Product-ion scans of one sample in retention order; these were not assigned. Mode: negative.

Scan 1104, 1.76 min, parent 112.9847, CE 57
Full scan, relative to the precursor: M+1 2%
ProductMz,Abundance
68.9948,100
112.9847,4

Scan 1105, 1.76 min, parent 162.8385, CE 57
ProductMz,Abundance
60.0476,8
90.8638,7
118.9913,8
146.8489,7
162.8385,100

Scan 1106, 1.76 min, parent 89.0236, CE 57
ProductMz,Abundance
50.1503,48
53.3056,44
61.2140,51
61.3391,46
74.5399,48
89.0234,100

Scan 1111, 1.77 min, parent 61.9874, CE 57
ProductMz,Abundance
58.4216,1
61.9874,100

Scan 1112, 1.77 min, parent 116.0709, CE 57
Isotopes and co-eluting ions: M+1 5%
ProductMz,Abundance
81.9183,19
99.9251,66
116.0712,100

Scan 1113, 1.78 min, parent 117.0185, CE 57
ProductMz,Abundance
73.0284,29
99.9250,100

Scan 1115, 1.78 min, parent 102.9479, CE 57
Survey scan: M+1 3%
ProductMz,Abundance
69.6185,100
87.3867,100

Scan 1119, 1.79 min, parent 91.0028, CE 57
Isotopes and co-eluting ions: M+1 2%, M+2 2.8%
ProductMz,Abundance
88.0875,100

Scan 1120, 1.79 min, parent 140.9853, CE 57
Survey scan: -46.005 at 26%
ProductMz,Abundance
65.0940,90
75.7739,98
80.5823,85
104.9336,100
122.7477,94

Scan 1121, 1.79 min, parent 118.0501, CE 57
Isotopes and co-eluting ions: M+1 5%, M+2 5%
ProductMz,Abundance
62.8330,49
67.2185,42
72.0081,56
87.4034,43
98.3348,41
100.9249,100
111.5493,42
111.6272,51

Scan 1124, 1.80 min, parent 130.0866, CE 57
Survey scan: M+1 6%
ProductMz,Abundance
71.9680,7
115.8669,8
116.0287,9
130.0867,100

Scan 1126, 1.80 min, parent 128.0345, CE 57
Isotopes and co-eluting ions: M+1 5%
ProductMz,Abundance
65.4016,11
69.5642,10
91.0308,10
117.4235,12
124.3447,11
128.0346,100

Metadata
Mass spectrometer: Thermo Q Exactive HF hybrid Orbitrap
Run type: blank
Dataset: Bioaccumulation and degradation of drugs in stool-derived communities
